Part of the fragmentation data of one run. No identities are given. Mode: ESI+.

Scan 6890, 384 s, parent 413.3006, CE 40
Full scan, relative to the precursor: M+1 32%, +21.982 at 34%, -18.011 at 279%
strong (>30%): 395.291 70.066
medium (5-30%): 377.281 381.262 330.242 194.119 93.070 105.070 348.254 396.294

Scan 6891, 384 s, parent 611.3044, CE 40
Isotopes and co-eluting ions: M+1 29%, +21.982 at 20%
strong (>30%): 611.301 289.053
medium (5-30%): 215.913 567.316 345.241 363.249 245.063
weak (<5%): 300.978 203.052 67.923

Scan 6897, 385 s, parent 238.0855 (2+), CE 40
strong (>30%): 238.083 121.065 300.975 162.044 216.613 225.044 93.070
medium (5-30%): 224.065 213.066 153.039

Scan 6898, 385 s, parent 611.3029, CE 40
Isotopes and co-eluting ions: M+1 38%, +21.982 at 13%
strong (>30%): 611.301
medium (5-30%): 289.053 213.858 363.249 567.312 245.063 213.884 345.239 300.962
weak (<5%): 67.920

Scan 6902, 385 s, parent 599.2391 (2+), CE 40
strong (>30%): 95.086 105.070 214.586 214.566 93.070 346.124 109.101 300.980 286.097 107.086

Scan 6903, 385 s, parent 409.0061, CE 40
strong (>30%): 214.568

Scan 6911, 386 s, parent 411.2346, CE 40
strong (>30%): 109.065 97.065 300.964

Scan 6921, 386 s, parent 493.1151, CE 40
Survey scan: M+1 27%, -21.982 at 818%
strong (>30%): 493.114
medium (5-30%): 192.979 349.141 166.963 210.989 288.921
weak (<5%): 98.975 143.001 124.991 146.973

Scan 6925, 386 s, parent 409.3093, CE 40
strong (>30%): 289.105

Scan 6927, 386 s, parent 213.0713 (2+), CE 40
strong (>30%): 121.065 93.070 56.966
medium (5-30%): 98.976 181.050 162.044 153.039 128.986 300.977 110.976

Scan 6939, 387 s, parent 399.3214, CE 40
strong (>30%): 215.088

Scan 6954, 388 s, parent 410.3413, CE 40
strong (>30%): 214.995

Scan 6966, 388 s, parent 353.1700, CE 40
strong (>30%): 353.173
medium (5-30%): 300.944 335.159 300.988 335.219

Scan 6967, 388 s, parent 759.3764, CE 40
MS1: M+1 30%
strong (>30%): 184.073
medium (5-30%): 86.097 125.000 759.375 185.077
weak (<5%): 60.081 493.310 300.968 98.985 289.053

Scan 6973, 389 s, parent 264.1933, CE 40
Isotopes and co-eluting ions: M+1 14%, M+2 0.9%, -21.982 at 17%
strong (>30%): 264.193
weak (<5%): 264.057 264.128 264.259

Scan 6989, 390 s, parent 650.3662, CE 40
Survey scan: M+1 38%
strong (>30%): 214.747
medium (5-30%): 300.978 409.160 300.943 126.889 324.088 122.092 359.916 252.251 172.038

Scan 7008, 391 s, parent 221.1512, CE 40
strong (>30%): 221.152 58.066
medium (5-30%): 90.977
weak (<5%): 214.213 160.076 148.076 74.061 146.060 96.081 214.239

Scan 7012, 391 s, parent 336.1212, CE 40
strong (>30%): 336.121
weak (<5%): 140.037 318.212 218.869 64.978 300.957 210.186 93.070 81.070 318.246

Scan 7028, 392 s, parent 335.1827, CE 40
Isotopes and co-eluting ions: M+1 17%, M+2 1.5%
strong (>30%): 335.182
medium (5-30%): 317.209
weak (<5%): 215.065 299.198 318.213 300.977

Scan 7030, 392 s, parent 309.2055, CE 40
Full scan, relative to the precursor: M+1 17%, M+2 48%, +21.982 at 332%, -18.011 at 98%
strong (>30%): 137.060 277.180 309.204
medium (5-30%): 81.070 111.044 95.086 109.065 249.185 69.071 291.193

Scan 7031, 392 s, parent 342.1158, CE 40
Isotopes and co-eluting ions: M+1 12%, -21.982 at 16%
strong (>30%): 342.116
weak (<5%): 181.050 300.961 95.086 81.070 55.055 67.055 164.071 186.150 206.119

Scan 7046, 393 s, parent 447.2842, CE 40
strong (>30%): 447.283
medium (5-30%): 429.355 397.246 415.254
weak (<5%): 214.204 379.146 301.270 411.345 64.978 275.184

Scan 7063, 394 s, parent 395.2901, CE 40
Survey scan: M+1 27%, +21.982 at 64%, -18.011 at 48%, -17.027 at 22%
strong (>30%): 395.289 377.279 70.066 359.269
medium (5-30%): 87.092 67.055 81.070 88.076 147.080 330.243

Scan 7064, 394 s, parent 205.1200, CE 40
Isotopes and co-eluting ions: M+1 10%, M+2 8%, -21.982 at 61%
strong (>30%): 58.066
medium (5-30%): 146.060 188.070
weak (<5%): 90.977 177.957 187.112 159.117 108.081 145.101 131.085

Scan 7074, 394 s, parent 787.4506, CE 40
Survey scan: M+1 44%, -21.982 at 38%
strong (>30%): 215.170 409.163
medium (5-30%): 300.963 184.075 462.206 124.938 461.202 371.187 399.285

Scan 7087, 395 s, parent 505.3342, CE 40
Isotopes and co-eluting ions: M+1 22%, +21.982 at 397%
strong (>30%): 505.336
weak (<5%): 64.978 300.964 95.050 123.848 58.961 95.094 501.207 380.807 207.102

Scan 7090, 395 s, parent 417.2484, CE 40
strong (>30%): 399.263 119.086 381.260 105.070 120.089 70.066 399.324 167.071 81.071 385.235

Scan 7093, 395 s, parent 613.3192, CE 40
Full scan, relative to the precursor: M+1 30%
strong (>30%): 613.317 289.053
medium (5-30%): 569.328 215.925 245.063 365.266 347.255 215.898
weak (<5%): 595.305 300.977

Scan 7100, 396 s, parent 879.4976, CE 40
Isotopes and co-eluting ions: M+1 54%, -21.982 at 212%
strong (>30%): 286.990 879.497
medium (5-30%): 283.018 124.937 461.204 268.979
weak (<5%): 300.948 300.981 437.202 282.152

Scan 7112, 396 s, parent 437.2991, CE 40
strong (>30%): 437.294
medium (5-30%): 391.176 269.147 303.120

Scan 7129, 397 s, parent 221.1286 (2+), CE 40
strong (>30%): 221.129
medium (5-30%): 58.066 90.977
weak (<5%): 214.276 148.076 160.076 74.061 214.250 138.091 300.974

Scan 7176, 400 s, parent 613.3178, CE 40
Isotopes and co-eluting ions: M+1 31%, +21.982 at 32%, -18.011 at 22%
strong (>30%): 613.313 215.005
medium (5-30%): 289.053 215.031 569.332 347.257 300.986 300.946 245.064 365.266

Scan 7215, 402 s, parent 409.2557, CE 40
strong (>30%): 409.256
medium (5-30%): 245.081 309.073 175.039 227.070
weak (<5%): 246.085 217.087 310.076 287.091 300.976

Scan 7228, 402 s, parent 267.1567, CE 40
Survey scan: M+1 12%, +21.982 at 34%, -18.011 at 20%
strong (>30%): 267.156 239.059
medium (5-30%): 257.070 56.966 221.049 253.075 136.062
weak (<5%): 165.994 147.983 121.065

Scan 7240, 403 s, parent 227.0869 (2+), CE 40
strong (>30%): 90.977
medium (5-30%): 135.080 107.086 158.964 199.075 169.051 171.080 128.062 160.046 56.966

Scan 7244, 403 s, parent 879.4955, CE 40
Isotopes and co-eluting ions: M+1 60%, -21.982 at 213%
strong (>30%): 286.991 879.498
medium (5-30%): 283.019 300.954 268.980 461.203 124.937
weak (<5%): 304.999 437.202 230.737

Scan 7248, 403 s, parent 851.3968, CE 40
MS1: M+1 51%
strong (>30%): 437.193 300.949
medium (5-30%): 220.158 220.137 220.179 475.408 301.008 389.038 457.451 99.890

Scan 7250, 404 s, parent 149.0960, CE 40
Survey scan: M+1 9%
strong (>30%): 84.960
medium (5-30%): 149.096 62.428 62.432 80.003 56.437 113.172 56.292

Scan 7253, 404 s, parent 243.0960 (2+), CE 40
strong (>30%): 135.080 169.052 107.086 160.046 227.083
medium (5-30%): 98.976 56.966 110.976 236.088 147.039

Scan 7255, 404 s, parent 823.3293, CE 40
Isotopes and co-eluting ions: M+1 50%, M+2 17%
strong (>30%): 437.192
medium (5-30%): 300.950 409.126 300.891 236.870 300.996 58.979 362.658

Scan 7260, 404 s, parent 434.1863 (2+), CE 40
strong (>30%): 300.112 119.086 367.148 166.039 233.075
medium (5-30%): 300.613 144.026 367.650 98.976 135.080

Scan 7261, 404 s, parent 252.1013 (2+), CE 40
strong (>30%): 135.081 107.086 300.948 169.052 227.084 236.089 62.527
medium (5-30%): 300.990 90.977 56.965

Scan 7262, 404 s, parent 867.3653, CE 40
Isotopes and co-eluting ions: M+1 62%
strong (>30%): 300.980 709.908 300.937 453.167
medium (5-30%): 622.693 453.535 68.048 136.000 152.943

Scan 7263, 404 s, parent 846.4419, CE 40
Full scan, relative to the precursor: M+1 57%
strong (>30%): 300.982 300.941 119.085
medium (5-30%): 92.955

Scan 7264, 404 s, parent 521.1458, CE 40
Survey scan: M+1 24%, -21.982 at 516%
strong (>30%): 521.146
medium (5-30%): 192.979 166.963 377.172 210.989
weak (<5%): 143.001 98.976 124.953 146.973 124.991

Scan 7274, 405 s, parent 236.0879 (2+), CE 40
strong (>30%): 214.683 135.081 223.064 107.086 86.097 87.100 214.710 163.039
medium (5-30%): 221.129 73.048

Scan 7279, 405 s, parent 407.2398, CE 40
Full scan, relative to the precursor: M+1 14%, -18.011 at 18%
strong (>30%): 407.240
weak (<5%): 300.948 375.213 301.294 300.990 81.070 86.097 95.086 157.100 93.070

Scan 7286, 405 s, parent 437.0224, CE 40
strong (>30%): 214.293 303.122

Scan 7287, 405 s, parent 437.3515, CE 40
strong (>30%): 215.504 303.120

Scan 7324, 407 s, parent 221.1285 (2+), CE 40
strong (>30%): 221.129
medium (5-30%): 90.977 58.066
weak (<5%): 214.510 148.076 214.536 160.076 107.086 93.070 74.061

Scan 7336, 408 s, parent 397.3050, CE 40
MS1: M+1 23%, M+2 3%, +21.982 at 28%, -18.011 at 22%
strong (>30%): 397.304
medium (5-30%): 379.295 119.086 70.066 361.285 87.092 69.071 332.258
weak (<5%): 380.300 163.076

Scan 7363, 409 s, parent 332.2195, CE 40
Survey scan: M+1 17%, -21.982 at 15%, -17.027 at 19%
strong (>30%): 304.112
medium (5-30%): 305.119 315.193 316.111 216.228 289.101 303.104 135.003 124.938 276.094

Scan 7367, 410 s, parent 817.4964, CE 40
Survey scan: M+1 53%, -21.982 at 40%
strong (>30%): 214.779 437.194 214.754 300.971
medium (5-30%): 198.975 817.493 359.023 79.899 469.939

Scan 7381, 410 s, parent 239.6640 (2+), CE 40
strong (>30%): 217.633 239.664 218.135
medium (5-30%): 203.618 225.145 231.649 406.228 204.120 165.104 225.647

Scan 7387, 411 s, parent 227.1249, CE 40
strong (>30%): 90.977
medium (5-30%): 158.964 227.122
weak (<5%): 199.076 128.062 135.081 84.960 107.086 143.086 184.053

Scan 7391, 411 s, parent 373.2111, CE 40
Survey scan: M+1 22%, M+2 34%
strong (>30%): 337.235
medium (5-30%): 338.233
weak (<5%): 74.061 215.965 86.061 326.268 319.224 215.939 95.086 345.138

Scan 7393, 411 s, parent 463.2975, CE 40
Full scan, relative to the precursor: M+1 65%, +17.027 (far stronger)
strong (>30%): 463.295 214.191
medium (5-30%): 359.216 395.191 420.247 300.951 434.263 419.233 214.216
weak (<5%): 64.978

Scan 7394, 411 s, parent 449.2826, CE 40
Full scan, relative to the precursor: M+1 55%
strong (>30%): 449.282
medium (5-30%): 390.196 405.219 434.259
weak (<5%): 406.225 361.157 421.257 377.195 391.201 435.261

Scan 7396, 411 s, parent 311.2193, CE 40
strong (>30%): 84.960 311.219 297.065
medium (5-30%): 241.038 149.060 102.971 56.966 279.194 259.049 279.054

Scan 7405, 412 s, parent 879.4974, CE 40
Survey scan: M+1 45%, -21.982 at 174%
strong (>30%): 286.990 879.499
medium (5-30%): 283.018 213.975 268.979 300.947 124.937 213.955 213.995
weak (<5%): 461.205

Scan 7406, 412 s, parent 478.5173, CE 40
strong (>30%): 434.259
medium (5-30%): 405.220 285.138 449.282 329.201 390.196 435.263 448.274 420.255
weak (<5%): 406.231

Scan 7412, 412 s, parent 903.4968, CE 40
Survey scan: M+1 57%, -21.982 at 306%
strong (>30%): 286.990 903.496
medium (5-30%): 216.051 216.025 124.937 300.958 461.203
weak (<5%): 268.980 305.001 286.954

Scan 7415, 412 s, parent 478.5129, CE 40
strong (>30%): 434.259
medium (5-30%): 405.220 390.196 285.139 449.281 329.201 448.275 435.263 420.255
weak (<5%): 300.956

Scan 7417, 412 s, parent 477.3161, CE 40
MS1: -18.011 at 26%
strong (>30%): 434.258
medium (5-30%): 405.220 285.138 329.201 390.196 449.282 448.275 420.255
weak (<5%): 301.170 258.128

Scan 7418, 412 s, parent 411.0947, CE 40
strong (>30%): 109.065 97.065 411.098

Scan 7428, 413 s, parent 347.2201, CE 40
strong (>30%): 347.223 176.107
medium (5-30%): 318.127 198.091 319.131 304.111 330.280 315.193 291.115 242.096

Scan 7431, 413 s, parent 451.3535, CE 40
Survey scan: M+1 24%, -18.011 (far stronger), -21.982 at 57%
strong (>30%): 451.355 433.347 214.162 407.233
medium (5-30%): 214.202 300.979 64.978 214.123 436.270 86.098

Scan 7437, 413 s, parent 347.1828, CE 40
strong (>30%): 347.183 176.107
medium (5-30%): 198.092 318.127 315.192 319.132 330.279 242.097 304.111 80.948

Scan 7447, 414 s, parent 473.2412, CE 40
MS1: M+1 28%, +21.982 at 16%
strong (>30%): 353.200 241.111 371.210 427.237 259.122
medium (5-30%): 223.101 56.966 335.190 216.959 385.227

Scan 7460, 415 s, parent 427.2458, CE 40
strong (>30%): 359.216
medium (5-30%): 353.200 241.111 371.210 360.220 259.122 56.966 223.101
weak (<5%): 95.086 81.070

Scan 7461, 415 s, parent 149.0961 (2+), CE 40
strong (>30%): 84.960 215.341
medium (5-30%): 102.971
weak (<5%): 62.393 77.763 72.257 136.943 182.785

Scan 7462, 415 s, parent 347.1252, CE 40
strong (>30%): 176.107 347.127 315.193
medium (5-30%): 198.091 291.122 318.126 80.948 319.130 242.097 183.093

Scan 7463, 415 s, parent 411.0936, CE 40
strong (>30%): 214.180 109.065 97.065
medium (5-30%): 300.954

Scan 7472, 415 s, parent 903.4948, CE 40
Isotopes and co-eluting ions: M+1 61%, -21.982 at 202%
strong (>30%): 286.990 903.494
medium (5-30%): 213.845 213.871 300.972 461.201 124.938 268.980
weak (<5%): 142.948 113.014

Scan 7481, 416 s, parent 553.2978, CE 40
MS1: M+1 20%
strong (>30%): 553.297
weak (<5%): 300.953 331.099 493.326 185.041 483.218 64.978 201.039 198.974 300.988

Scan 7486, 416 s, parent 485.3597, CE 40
strong (>30%): 485.356
medium (5-30%): 359.218 213.922 213.885 53.927
weak (<5%): 53.930 300.957 213.959 109.065 64.978

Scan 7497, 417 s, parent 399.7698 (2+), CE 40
strong (>30%): 339.221 478.330 86.097 321.210 479.332
medium (5-30%): 56.966 319.195 163.016 125.000 320.197

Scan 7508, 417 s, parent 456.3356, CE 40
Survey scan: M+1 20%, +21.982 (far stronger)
strong (>30%): 456.338 412.274
weak (<5%): 214.143 426.292 413.278 119.086 368.214 214.104 438.343 420.328

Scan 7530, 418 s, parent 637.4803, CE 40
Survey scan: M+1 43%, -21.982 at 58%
strong (>30%): 637.484
weak (<5%): 300.980 300.933 67.054 474.755 94.123 433.323 551.584 135.171

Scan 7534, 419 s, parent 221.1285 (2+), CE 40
strong (>30%): 221.129
medium (5-30%): 90.977 58.066
weak (<5%): 148.075 215.480 160.076 74.061 215.504 179.106 138.092

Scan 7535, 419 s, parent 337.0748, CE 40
strong (>30%): 337.076
medium (5-30%): 300.961

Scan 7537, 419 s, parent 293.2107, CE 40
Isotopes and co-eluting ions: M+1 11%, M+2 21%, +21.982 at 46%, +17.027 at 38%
strong (>30%): 275.201 81.070 95.086 156.954 93.070 90.977 79.055 67.055 219.174 91.054

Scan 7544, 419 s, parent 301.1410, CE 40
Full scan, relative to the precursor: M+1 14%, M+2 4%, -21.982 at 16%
strong (>30%): 301.140
weak (<5%): 257.107 84.960 95.086 245.077 116.070 105.070 57.071 272.128 69.071

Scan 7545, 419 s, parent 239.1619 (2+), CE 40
strong (>30%): 239.162
medium (5-30%): 217.633 213.850 225.043 93.037 75.027 203.618
weak (<5%): 231.650 225.145 218.135

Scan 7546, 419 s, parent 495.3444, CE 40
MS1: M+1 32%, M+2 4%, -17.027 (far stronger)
strong (>30%): 495.349
medium (5-30%): 359.217
weak (<5%): 216.176 477.284 55.036 449.221 375.183 55.040 184.074 300.967

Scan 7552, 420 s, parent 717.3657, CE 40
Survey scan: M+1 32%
strong (>30%): 717.359
medium (5-30%): 555.315 300.976
weak (<5%): 347.091 300.919 354.965 562.139 555.237 88.915

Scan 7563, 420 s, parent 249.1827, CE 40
strong (>30%): 249.186
medium (5-30%): 217.260 84.960 81.071 93.070 107.086 220.907
weak (<5%): 95.086 58.066 135.117

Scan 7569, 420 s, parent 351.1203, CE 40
strong (>30%): 263.128 351.120 281.142 191.104 90.977
medium (5-30%): 333.172 56.966 319.195 337.205 282.905

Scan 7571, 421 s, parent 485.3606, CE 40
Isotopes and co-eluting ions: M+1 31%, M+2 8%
strong (>30%): 485.356
medium (5-30%): 300.947 256.264
weak (<5%): 53.927 300.988 53.930 109.065 53.923 467.312 359.217

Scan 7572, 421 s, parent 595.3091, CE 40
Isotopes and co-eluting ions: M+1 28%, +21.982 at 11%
strong (>30%): 595.306 289.053
medium (5-30%): 245.062 551.315 497.230 64.978 577.294
weak (<5%): 203.054 300.956 347.251

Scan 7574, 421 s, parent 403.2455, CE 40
strong (>30%): 403.245
medium (5-30%): 90.977
weak (<5%): 386.343 300.964 105.070 334.915 95.086 259.089 284.249 64.978

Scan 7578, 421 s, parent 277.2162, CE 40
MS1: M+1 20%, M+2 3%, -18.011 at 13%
strong (>30%): 277.215
medium (5-30%): 93.070 121.101 107.086 79.055 81.070 135.117 95.086 67.055 149.133

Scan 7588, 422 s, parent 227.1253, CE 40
strong (>30%): 90.977
medium (5-30%): 158.964
weak (<5%): 84.960

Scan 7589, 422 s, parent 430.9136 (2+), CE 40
strong (>30%): 262.216 226.951 90.977 224.237 412.356 158.964 187.148
medium (5-30%): 69.070 110.097 263.219

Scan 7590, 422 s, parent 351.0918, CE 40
strong (>30%): 263.130 281.142
medium (5-30%): 333.172 56.966 191.104 90.977 337.205 319.194 145.017 282.906

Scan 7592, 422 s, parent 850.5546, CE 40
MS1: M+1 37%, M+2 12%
strong (>30%): 782.565 146.982 86.097
medium (5-30%): 300.950 723.488 495.163 300.984 190.136 519.470 554.444

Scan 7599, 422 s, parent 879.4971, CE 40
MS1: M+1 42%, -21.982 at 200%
strong (>30%): 286.990 879.497
medium (5-30%): 283.019 124.938 461.202
weak (<5%): 268.979 305.001 142.948 300.948 437.204

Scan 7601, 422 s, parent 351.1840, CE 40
strong (>30%): 281.142 263.130
medium (5-30%): 56.966 333.172 191.104 90.977 319.195 127.007 282.905 110.976

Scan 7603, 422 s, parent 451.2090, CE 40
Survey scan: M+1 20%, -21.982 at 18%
strong (>30%): 451.209
medium (5-30%): 433.344
weak (<5%): 300.953 407.230 90.977 395.165 64.978 69.071 347.780 430.154

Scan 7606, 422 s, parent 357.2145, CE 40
strong (>30%): 90.977 288.922 220.934 339.191
medium (5-30%): 269.148 217.081 62.982

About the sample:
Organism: Triticum aestivum
Instrument: Thermo Q Exactive HF-X Orbitrap
Strain: Zhoumai 22
Material: grain
Method: positive polarity, C18
Extract: 80% methanol
Sample: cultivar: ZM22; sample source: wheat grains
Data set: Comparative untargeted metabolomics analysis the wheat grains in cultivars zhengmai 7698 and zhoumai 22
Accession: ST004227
